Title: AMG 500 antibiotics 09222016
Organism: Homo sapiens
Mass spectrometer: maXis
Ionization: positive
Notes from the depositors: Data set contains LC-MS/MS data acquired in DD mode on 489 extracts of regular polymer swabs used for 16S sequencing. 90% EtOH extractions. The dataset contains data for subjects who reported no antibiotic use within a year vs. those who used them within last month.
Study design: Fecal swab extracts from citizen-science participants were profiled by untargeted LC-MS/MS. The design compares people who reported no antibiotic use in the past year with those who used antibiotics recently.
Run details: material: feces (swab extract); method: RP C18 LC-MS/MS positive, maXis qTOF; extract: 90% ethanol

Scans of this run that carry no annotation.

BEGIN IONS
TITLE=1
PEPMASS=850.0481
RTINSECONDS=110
245.939 109
246.919 52
319.933 41
543.970 30
563.961 30
675.978 99
808.001 999
809.005 143
810.004 37
850.038 61
END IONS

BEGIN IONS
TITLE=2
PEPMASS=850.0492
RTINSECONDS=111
227.925 35
245.936 91
246.921 56
299.931 42
317.934 36
319.933 41
675.986 51
808.002 999
808.995 136
850.049 189
END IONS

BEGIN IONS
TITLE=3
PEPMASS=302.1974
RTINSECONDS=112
102.091 958
123.120 130
124.121 125
153.013 125
172.995 106
184.170 104
259.151 95
260.017 106
283.237 106
302.194 999
END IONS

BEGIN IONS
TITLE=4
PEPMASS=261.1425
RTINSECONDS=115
84.045 408
86.097 256
87.099 73
130.051 163
132.103 604
185.014 75
215.141 81
233.072 98
244.118 171
261.139 999
END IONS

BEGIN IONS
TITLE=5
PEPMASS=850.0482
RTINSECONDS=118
245.939 70
246.919 39
299.931 43
563.977 42
675.981 115
693.985 39
808.001 999
809.006 173
810.007 57
850.052 235
END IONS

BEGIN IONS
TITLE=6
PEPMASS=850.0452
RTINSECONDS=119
245.937 109
246.920 37
248.917 36
563.972 47
675.974 64
694.006 36
808.001 999
809.006 142
809.993 56
850.043 80
END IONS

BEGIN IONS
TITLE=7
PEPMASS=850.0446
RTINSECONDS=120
245.934 102
246.922 44
248.915 42
299.929 49
319.936 53
451.952 50
675.981 81
808.001 999
809.013 114
850.057 98
END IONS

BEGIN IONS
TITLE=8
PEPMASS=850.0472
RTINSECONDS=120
183.956 28
245.935 116
248.917 27
359.945 32
563.961 45
675.985 112
693.992 49
808.001 999
809.008 146
850.050 130
END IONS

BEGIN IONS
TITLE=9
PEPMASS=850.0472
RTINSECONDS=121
245.937 76
246.923 80
249.908 35
543.955 31
563.962 38
655.966 42
675.975 72
808.000 999
809.010 195
850.053 104
END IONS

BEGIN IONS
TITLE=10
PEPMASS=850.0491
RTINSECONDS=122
245.936 129
246.923 43
319.934 42
431.950 54
543.959 39
675.974 86
807.922 31
808.001 999
809.004 159
850.039 81
END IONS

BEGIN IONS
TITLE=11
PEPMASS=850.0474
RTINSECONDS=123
182.968 28
243.942 34
245.941 43
297.928 28
471.960 28
675.979 98
695.991 25
808.000 999
809.002 178
850.046 102
END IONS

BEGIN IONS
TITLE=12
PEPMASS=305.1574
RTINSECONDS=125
79.053 124
105.034 135
127.053 142
158.060 124
203.106 128
209.054 146
227.209 135
286.107 146
296.187 150
305.159 999
END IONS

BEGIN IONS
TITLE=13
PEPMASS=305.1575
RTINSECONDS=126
95.065 152
109.104 74
142.011 61
147.141 85
193.121 89
209.028 89
240.940 59
298.834 65
303.141 94
305.154 999
END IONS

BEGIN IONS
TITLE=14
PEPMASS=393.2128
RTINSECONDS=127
103.042 61
135.086 73
149.025 158
160.045 56
167.033 107
261.795 54
266.082 74
347.196 76
365.829 76
393.211 999
END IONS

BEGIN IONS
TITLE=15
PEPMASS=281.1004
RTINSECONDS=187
103.955 128
109.062 159
116.060 120
123.124 120
188.115 122
195.082 198
221.077 910
272.148 161
279.159 134
281.103 999
END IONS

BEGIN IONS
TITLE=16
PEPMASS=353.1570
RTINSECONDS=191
93.072 65
151.114 55
157.105 53
233.115 49
234.205 42
291.122 65
293.142 237
317.239 44
351.145 160
353.160 999
END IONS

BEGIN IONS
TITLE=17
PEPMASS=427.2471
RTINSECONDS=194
79.052 39
105.071 41
117.090 99
119.084 40
163.112 65
305.137 113
365.157 309
367.168 41
425.179 999
427.247 598
END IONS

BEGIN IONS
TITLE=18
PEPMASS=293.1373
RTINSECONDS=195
91.055 509
117.072 252
150.024 166
151.109 187
155.088 187
178.081 179
191.085 313
204.095 217
233.140 252
293.134 999
END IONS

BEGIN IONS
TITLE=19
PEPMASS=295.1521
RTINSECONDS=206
95.085 58
135.118 23
151.107 22
153.126 58
175.115 55
213.147 29
235.129 250
236.133 87
293.138 33
295.154 999
END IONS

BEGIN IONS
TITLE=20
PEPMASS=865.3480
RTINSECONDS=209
133.089 56
149.024 89
193.049 58
215.030 39
385.087 39
386.097 48
430.121 49
562.204 44
861.401 75
865.346 999
END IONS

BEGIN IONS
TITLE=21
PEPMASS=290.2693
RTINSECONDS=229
95.088 252
116.073 145
116.983 134
135.044 224
202.106 205
205.190 110
230.157 112
242.249 197
288.251 263
290.271 999
END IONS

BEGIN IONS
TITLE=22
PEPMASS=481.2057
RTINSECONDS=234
119.087 82
121.096 66
133.100 91
221.155 90
241.124 61
419.236 70
421.187 97
421.229 70
479.261 62
481.203 999
END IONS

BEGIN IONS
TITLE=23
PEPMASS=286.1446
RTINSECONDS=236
112.077 55
115.054 340
135.044 102
143.050 192
171.045 164
173.067 38
201.056 703
202.060 101
227.201 51
286.146 999
END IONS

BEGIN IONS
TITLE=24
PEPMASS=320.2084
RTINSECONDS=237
81.070 551
83.084 71
85.064 60
95.084 55
123.118 999
124.121 123
183.139 130
241.177 123
243.158 319
261.146 149
END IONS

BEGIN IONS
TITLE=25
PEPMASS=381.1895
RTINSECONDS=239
81.071 31
95.048 43
95.087 34
180.157 32
193.056 41
202.131 33
261.138 56
321.166 317
322.170 47
381.191 999
END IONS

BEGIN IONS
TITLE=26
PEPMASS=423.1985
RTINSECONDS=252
119.089 96
133.089 66
134.882 57
161.130 82
303.160 294
332.142 73
334.658 60
363.172 198
364.179 63
423.200 999
END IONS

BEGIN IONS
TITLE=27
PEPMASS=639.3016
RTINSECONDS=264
89.059 106
143.088 82
162.135 78
177.110 126
321.147 98
339.161 81
343.131 335
459.233 124
579.283 161
639.297 999
END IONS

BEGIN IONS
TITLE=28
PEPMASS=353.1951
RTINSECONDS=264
175.149 39
233.151 40
291.161 42
291.197 58
293.172 311
294.174 56
313.177 57
351.180 54
351.218 76
353.194 999
END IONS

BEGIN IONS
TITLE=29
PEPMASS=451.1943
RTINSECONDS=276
199.166 174
277.011 368
278.011 177
405.120 149
405.164 999
423.174 690
426.141 552
444.150 566
446.148 393
448.153 147
END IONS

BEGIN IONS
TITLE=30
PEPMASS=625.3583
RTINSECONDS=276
91.053 226
119.084 110
159.012 92
313.182 496
331.194 999
332.196 132
333.196 93
443.245 103
622.028 123
623.303 123
END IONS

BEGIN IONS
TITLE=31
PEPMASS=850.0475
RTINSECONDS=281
175.986 35
181.103 40
245.939 112
246.921 47
319.939 41
563.963 58
675.984 84
808.000 999
808.999 205
850.048 84
END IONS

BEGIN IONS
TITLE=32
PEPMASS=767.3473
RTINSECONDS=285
131.086 68
183.115 52
454.297 56
467.238 96
527.264 85
587.279 65
589.293 49
647.307 85
685.288 48
767.348 999
END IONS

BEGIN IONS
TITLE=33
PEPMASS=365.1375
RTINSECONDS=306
117.054 102
126.022 561
241.214 80
251.159 89
254.115 84
260.001 89
307.189 85
343.218 94
345.210 242
365.138 999
END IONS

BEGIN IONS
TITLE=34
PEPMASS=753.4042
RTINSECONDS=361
453.297 59
513.323 99
514.322 64
571.361 45
573.338 108
633.358 70
693.386 48
751.425 177
751.518 999
753.404 618
END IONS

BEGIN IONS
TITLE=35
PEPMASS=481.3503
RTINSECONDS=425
85.099 30
89.062 110
130.065 22
133.082 32
209.162 22
216.168 23
360.759 24
435.366 47
478.326 25
481.351 999
END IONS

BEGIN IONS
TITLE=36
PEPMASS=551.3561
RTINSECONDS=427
81.070 64
95.086 47
283.264 37
297.278 41
311.293 38
431.319 49
490.355 34
491.336 74
549.378 305
551.355 999
END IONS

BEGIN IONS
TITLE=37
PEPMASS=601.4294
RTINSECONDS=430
117.092 22
124.078 8
175.134 9
177.120 8
331.184 8
598.452 8
599.347 8
599.411 12
599.842 11
601.430 999
END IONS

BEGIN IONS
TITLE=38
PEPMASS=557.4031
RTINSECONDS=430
81.070 16
87.043 8
133.084 12
133.102 12
203.182 8
287.152 13
315.310 17
554.367 11
555.384 11
557.402 999
END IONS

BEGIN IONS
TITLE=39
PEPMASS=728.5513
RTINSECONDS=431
89.059 70
95.086 45
109.101 41
133.087 95
177.112 43
283.263 58
297.279 999
298.283 228
711.526 126
728.553 208
END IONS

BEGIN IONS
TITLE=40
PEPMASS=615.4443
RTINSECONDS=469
121.102 16
131.086 15
303.100 16
331.172 30
541.371 100
542.374 51
613.393 748
615.445 999
END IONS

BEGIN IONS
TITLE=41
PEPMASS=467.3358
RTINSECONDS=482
81.070 13
97.102 9
176.974 9
187.017 11
341.325 10
448.404 12
465.243 10
465.303 15
465.358 9
467.335 999
END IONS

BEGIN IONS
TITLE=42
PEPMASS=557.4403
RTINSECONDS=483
311.297 24
465.357 21
555.389 999
557.440 265
END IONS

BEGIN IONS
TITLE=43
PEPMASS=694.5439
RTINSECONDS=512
119.088 57
159.117 94
201.164 91
211.152 55
215.182 57
311.295 57
339.271 82
414.301 999
415.310 302
692.485 60
END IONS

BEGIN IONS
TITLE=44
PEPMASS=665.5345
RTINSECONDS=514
107.090 21
117.090 41
121.098 23
156.105 37
227.202 20
339.330 61
603.456 26
662.342 19
663.485 77
665.534 999
END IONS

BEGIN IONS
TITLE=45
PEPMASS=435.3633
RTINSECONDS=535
81.069 50
98.984 999
116.997 73
167.083 57
191.178 41
194.108 40
283.266 46
385.377 45
433.353 108
435.365 282
END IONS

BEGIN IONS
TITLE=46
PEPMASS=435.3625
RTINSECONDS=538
81.075 31
85.105 73
98.984 999
116.995 95
121.103 31
125.098 32
149.139 30
233.243 34
433.349 109
435.367 228
END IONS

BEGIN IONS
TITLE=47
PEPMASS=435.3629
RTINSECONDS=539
81.071 39
98.984 999
107.085 35
109.100 37
116.996 81
123.117 36
151.148 35
275.274 31
433.350 147
435.366 218
END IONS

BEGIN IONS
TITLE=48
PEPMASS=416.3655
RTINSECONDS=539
122.072 95
123.079 92
150.067 124
151.076 989
152.080 153
177.091 237
191.108 305
205.121 76
414.389 77
416.364 999
END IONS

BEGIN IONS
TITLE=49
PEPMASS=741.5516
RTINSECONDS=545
191.112 17
227.203 21
255.232 26
272.185 17
283.261 21
309.277 35
311.299 35
499.453 29
737.457 17
741.550 999
END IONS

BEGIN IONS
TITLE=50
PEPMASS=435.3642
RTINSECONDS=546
85.100 48
98.985 999
101.057 59
116.995 238
123.115 68
135.123 53
163.152 70
229.097 56
433.282 53
433.422 46
END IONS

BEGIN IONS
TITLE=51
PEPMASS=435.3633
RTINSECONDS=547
81.070 89
95.084 114
98.984 999
111.123 44
113.102 28
116.993 113
133.075 34
141.129 29
194.109 35
435.361 110
END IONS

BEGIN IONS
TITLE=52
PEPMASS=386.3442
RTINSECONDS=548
85.102 20
230.160 30
258.191 26
258.871 20
354.274 36
355.280 24
356.304 39
370.311 155
371.310 66
386.341 999
END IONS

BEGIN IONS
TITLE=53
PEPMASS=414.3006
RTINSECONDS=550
76.039 146
93.070 157
109.103 138
121.102 167
143.086 130
159.116 138
189.161 222
201.166 234
321.263 207
414.304 999
END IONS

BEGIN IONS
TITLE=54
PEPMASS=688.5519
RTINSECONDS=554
133.101 42
135.118 66
171.118 34
201.167 70
211.149 35
215.183 46
321.261 62
339.268 138
414.300 999
415.303 231
END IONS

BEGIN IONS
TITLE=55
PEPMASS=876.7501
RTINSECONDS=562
255.230 20
283.264 343
284.269 27
309.281 119
311.295 160
872.677 415
873.678 156
874.686 33
874.723 30
876.751 999
END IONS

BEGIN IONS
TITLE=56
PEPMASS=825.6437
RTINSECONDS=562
117.090 14
255.233 18
283.263 133
284.270 48
311.298 46
395.387 17
821.696 20
822.616 11
823.686 11
825.644 999
END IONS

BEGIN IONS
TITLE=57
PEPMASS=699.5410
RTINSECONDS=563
99.116 22
128.075 31
191.184 24
255.227 22
280.269 27
283.264 42
457.480 48
663.484 21
697.524 79
699.537 999
END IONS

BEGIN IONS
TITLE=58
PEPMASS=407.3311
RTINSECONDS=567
94.073 69
97.103 75
98.986 999
116.995 228
405.406 40
END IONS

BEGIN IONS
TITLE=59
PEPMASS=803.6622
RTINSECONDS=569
255.232 70
283.265 999
284.269 188
311.296 528
312.298 102
END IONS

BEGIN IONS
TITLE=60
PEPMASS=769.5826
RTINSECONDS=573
199.168 26
283.259 10
284.262 12
297.099 10
311.294 16
765.636 11
766.615 36
767.381 10
767.604 161
769.581 999
END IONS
